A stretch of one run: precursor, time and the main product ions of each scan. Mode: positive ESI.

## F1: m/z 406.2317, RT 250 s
133.0655;9
150.0916;9
168.1015;38
194.1047;17
245.1277;24
263.1375;68
264.1420;15
281.1485;56
282.1487;11
406.2321;100

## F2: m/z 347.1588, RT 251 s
133.0644;33
147.0450;52
154.0850;100
161.0596;31
175.0526;52
180.1011;45
204.0630;33
229.0953;35
243.0813;35
247.0726;36

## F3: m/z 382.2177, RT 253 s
120.0800;37
133.0823;29
164.0698;34
166.0860;40
180.1006;100
202.0873;36
236.1214;33
323.1618;32
380.1519;30
380.2369;41

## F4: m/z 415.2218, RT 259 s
136.0763;49
152.0664;52
165.0542;64
180.1021;93
207.0654;85
257.1316;51
271.1125;53
288.1241;100
357.1281;51
413.2408;51

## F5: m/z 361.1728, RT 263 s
148.0744;10
170.0599;8
180.1027;15
204.0625;71
299.1721;7
301.1187;10
302.1007;9
359.1567;8
359.1997;8
361.1712;100

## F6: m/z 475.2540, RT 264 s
171.0780;16
178.0970;17
180.1012;44
183.0774;13
184.0731;12
196.1074;42
197.1095;15
290.1460;17
350.1697;18
475.2529;100

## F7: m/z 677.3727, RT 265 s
136.0749;4
164.0706;33
165.0736;4
180.1022;4
182.0812;100
183.0846;8
339.1893;10
340.1917;3
343.1646;4
361.1714;3

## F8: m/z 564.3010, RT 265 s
180.1011;82
182.0841;62
194.0901;40
212.1049;61
254.1129;57
272.1224;100
361.1714;41
546.2899;44
562.2859;42
564.2972;97

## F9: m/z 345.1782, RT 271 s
133.0657;28
146.0616;9
152.0711;18
178.0833;8
194.0831;20
206.0802;100
207.0819;13
273.1672;14
295.0959;9
327.1658;12

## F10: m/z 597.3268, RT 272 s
164.0711;69
180.1014;79
182.0811;100
275.1743;66
290.1349;24
305.1856;51
345.1795;59
470.2657;34
472.2392;47
597.3282;76

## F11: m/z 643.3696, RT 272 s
138.0919;6
166.0867;20
167.0898;2
168.1017;5
180.1026;54
181.1049;6
245.1648;12
305.1866;100
306.1885;18

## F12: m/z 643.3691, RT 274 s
138.0917;5
166.0865;18
167.0901;2
168.1009;5
180.1023;44
181.1049;5
245.1646;9
305.1864;100
306.1884;16

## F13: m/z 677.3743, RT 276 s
136.0762;6
164.0708;41
165.0742;4
180.1016;11
182.0812;100
183.0837;11
289.1521;4
305.1841;13
307.1642;7
345.1742;4

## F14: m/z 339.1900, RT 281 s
122.0618;3
126.0918;5
136.0755;38
137.0783;5
150.0542;3
164.0707;100
165.0737;12
180.1016;5
182.0807;26
183.0841;4

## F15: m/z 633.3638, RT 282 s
133.0863;10
166.0872;6
177.1116;6
180.1014;14
289.1535;6
305.1868;14
343.1641;100
344.1700;26
630.3305;6
630.8356;7

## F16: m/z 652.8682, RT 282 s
133.0859;50
166.0871;45
177.1119;37
180.1014;100
182.0806;34
289.1538;65
305.1840;83
307.1652;37
393.2077;37
437.2316;36

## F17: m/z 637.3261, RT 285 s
343.1666;73
344.1751;100
345.1768;47
346.1785;5
468.2479;4
469.2572;39
470.2606;11
512.2392;28
513.2424;8
637.3240;54

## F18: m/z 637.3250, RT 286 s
343.1660;54
344.1744;100
345.1766;30
346.1784;3
468.2479;3
469.2566;22
470.2601;6
512.2386;17
513.2413;5
637.3236;41

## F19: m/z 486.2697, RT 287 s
178.0979;2
180.1024;2
182.0904;4
196.1080;3
343.1754;9
345.1446;4
361.1866;100
362.1893;22
363.1909;4
486.2695;32

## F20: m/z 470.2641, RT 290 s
126.0916;5
152.0698;5
166.0865;16
180.1017;10
285.1584;8
303.1681;5
344.1719;15
345.1803;100
346.1830;24
470.2636;41

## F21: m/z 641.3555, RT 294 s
150.0918;17
168.1026;52
178.0870;28
196.0971;27
275.1755;37
293.1857;17
303.1705;63
304.1731;10
321.1816;100
322.1840;18

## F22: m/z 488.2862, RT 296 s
110.0719;5
168.1012;2
178.0978;22
179.1001;2
180.1019;4
184.1077;6
196.1084;100
197.1107;10
345.1427;3
488.2857;20

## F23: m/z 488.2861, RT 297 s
110.0722;5
178.0979;27
179.0998;3
180.1017;5
184.1075;5
196.1085;100
197.1104;9
345.1427;5
488.2855;20

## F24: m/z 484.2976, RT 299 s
110.0716;35
156.0772;29
178.0976;23
196.1078;98
345.1449;23
359.1595;41
360.1655;13
361.1855;16
438.2927;18
484.2999;100

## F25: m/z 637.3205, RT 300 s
343.1635;37
344.1729;100
345.1748;24
466.2320;17
484.2425;79
498.2577;23
510.2220;56
511.2240;22
635.3060;28
637.3202;41

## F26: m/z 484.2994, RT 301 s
110.0726;19
156.0759;45
178.0973;26
180.1022;23
196.1075;100
345.1425;60
359.1584;46
361.1831;20
438.2899;22
484.3007;93

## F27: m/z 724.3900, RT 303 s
180.1013;4
307.1266;3
373.1708;4
473.2139;2
474.2232;32
475.2253;8
599.3061;65
600.3094;24
601.3119;4
724.3906;100

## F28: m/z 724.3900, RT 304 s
180.1016;5
303.1710;2
307.1279;3
373.1740;3
474.2240;31
475.2247;8
599.3076;61
600.3090;23
601.3107;5
724.3908;100

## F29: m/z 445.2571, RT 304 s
108.0800;22
156.0790;19
161.1363;21
168.1009;30
180.1034;52
271.2041;19
302.1338;19
428.3157;100
430.3269;31
445.2614;22

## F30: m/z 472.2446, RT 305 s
124.0764;4
168.0659;7
180.1028;100
181.1052;11
303.1695;16
304.1735;3
347.1595;18
348.1617;4

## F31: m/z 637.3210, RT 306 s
343.1651;47
344.1722;100
345.1764;27
469.2545;21
472.2400;28
484.2426;52
510.2208;42
512.2355;26
635.3042;25
637.3196;47

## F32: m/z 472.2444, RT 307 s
124.0759;5
168.0655;9
180.1024;100
181.1052;13
303.1701;16
304.1730;4
345.1788;5
347.1592;18
348.1629;4
470.2619;3

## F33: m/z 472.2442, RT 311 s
124.0761;4
168.0656;7
168.1023;3
180.1022;100
181.1049;10
303.1699;11
345.1778;6
347.1596;16
348.1641;4
470.2656;4

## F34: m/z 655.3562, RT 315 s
180.1023;96
181.1060;8
305.1841;7
347.1591;12
373.1775;7
466.2306;16
467.2347;7
498.2590;100
499.2620;35
591.3168;12

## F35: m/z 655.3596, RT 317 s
180.1016;100
181.1053;11
347.1581;20
348.1666;6
466.2307;12
467.2404;6
498.2585;70
499.2603;32
591.3141;12
592.3055;7

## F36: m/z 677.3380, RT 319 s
126.0906;67
180.1024;76
324.1068;100
342.1147;68
416.2149;99
431.1801;100
474.2217;61
516.2279;43
518.2509;70
534.2433;47

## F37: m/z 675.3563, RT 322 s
180.1016;76
228.0852;44
273.1582;42
324.1082;40
342.1176;34
416.2172;37
500.2371;66
501.2387;32
518.2478;100
519.2557;39

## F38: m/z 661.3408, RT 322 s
180.1014;74
181.1340;46
206.0806;32
303.1693;59
331.1613;38
335.1593;90
351.1520;42
353.1682;100
500.2307;33
518.2479;33

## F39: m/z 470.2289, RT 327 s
151.0397;8
168.0997;21
180.1015;72
181.1069;12
271.0939;10
303.1707;10
345.1444;100
346.1447;24
347.1556;16
468.2985;8

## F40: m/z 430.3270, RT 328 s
118.0863;43
125.0981;72
128.0715;41
146.0792;48
168.1035;45
180.1021;100
293.1957;43
304.1172;43
414.3315;70
430.3254;89

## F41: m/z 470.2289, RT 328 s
166.0863;6
168.0693;5
168.1018;6
173.1340;5
180.1024;51
181.0706;7
303.1681;7
345.1433;100
346.1438;18
347.1552;9

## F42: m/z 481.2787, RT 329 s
99.0456;45
133.1004;65
145.1014;56
159.1176;68
173.0963;58
173.1316;44
180.1019;62
367.2245;74
409.2352;56
463.2701;100

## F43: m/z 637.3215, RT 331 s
180.1013;12
181.1039;2
303.1668;4
329.1832;100
330.1853;23
331.1880;4
343.1624;3
344.1735;4
345.1745;2
347.1584;6

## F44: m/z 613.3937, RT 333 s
122.0971;8
164.1072;7
182.1191;100
183.1212;12
247.1810;30
248.1833;5
289.1910;6
307.2030;96
308.2050;19
309.2066;2

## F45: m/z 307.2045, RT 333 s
105.0708;3
108.0819;4
122.0983;67
123.1014;6
126.0923;6
136.1126;4
164.1076;17
182.1189;100
183.1209;9
247.1808;18

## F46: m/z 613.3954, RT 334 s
122.0974;7
164.1074;7
180.1018;4
182.1187;100
183.1213;9
247.1805;24
248.1837;3
289.1908;5
307.2026;87
308.2046;15

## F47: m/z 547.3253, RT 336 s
126.0898;14
180.1022;42
272.1514;44
273.1501;14
297.1568;43
298.1667;100
299.1720;26
422.2415;65
423.2448;35
547.3289;61

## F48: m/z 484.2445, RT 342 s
152.0691;12
166.0850;18
168.1008;14
180.1023;33
271.1427;13
331.1639;46
359.1585;100
360.1622;29
361.1715;13
481.3217;17

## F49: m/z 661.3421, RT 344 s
166.0863;30
180.1018;83
206.0821;28
303.1689;100
304.1700;30
305.1838;34
432.2077;28
466.2286;43
484.2418;35
502.2527;42

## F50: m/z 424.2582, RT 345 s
136.0754;6
180.1015;12
225.1381;6
285.1575;22
286.1636;8
299.1753;14
300.1813;100
301.1870;24
345.1761;7
424.2580;13

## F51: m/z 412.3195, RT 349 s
133.0651;61
161.1317;74
166.0856;52
168.1022;44
180.1015;100
251.1566;43
273.2212;50
394.3093;65
410.2256;44
412.3157;66

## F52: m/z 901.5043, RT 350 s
180.1016;10
359.1567;9
591.3156;10
593.3298;10
758.4088;10
883.4960;45
884.4999;22
885.4980;9
899.4843;11
901.5056;100

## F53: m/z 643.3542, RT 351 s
126.0923;5
180.1019;14
210.1123;100
211.1153;13
303.1685;17
319.1648;22
320.1682;6
333.1796;6
335.1951;95
336.1992;21

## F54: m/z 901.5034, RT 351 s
180.1021;8
359.1575;7
591.3168;7
592.3232;6
593.3290;7
758.4155;12
883.4951;42
884.4976;24
899.4915;7
901.5052;100

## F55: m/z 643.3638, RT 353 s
180.1020;17
196.1331;33
210.1117;100
211.1144;11
303.1697;13
319.1641;23
321.2144;32
322.2189;9
335.1956;82
336.1986;19

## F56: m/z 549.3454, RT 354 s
227.1547;2
285.1597;2
299.1762;70
300.1846;100
301.1870;31
302.1889;3
424.2591;18
425.2666;31
426.2704;10
549.3444;39

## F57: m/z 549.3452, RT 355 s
299.1761;54
300.1842;100
301.1867;26
302.1891;3
424.2592;15
425.2661;20
426.2705;7
549.3438;36

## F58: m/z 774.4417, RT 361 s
180.1026;12
345.1798;6
357.1800;53
358.1834;13
470.2638;7
482.2631;18
490.3485;6
649.3596;49
650.3618;23
774.4427;100

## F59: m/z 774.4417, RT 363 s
180.1025;23
357.1808;55
358.1815;10
430.3270;12
468.1614;11
482.2643;15
490.3538;11
649.3569;54
650.3609;22
774.4418;100

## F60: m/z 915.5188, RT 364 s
180.1024;22
343.1614;22
490.3490;43
595.3449;19
633.3223;19
758.4057;44
759.4124;19
883.4926;78
884.4998;37
915.5235;100

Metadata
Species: Homo sapiens
MS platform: maXis
This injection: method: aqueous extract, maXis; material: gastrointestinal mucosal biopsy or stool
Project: Human dataset
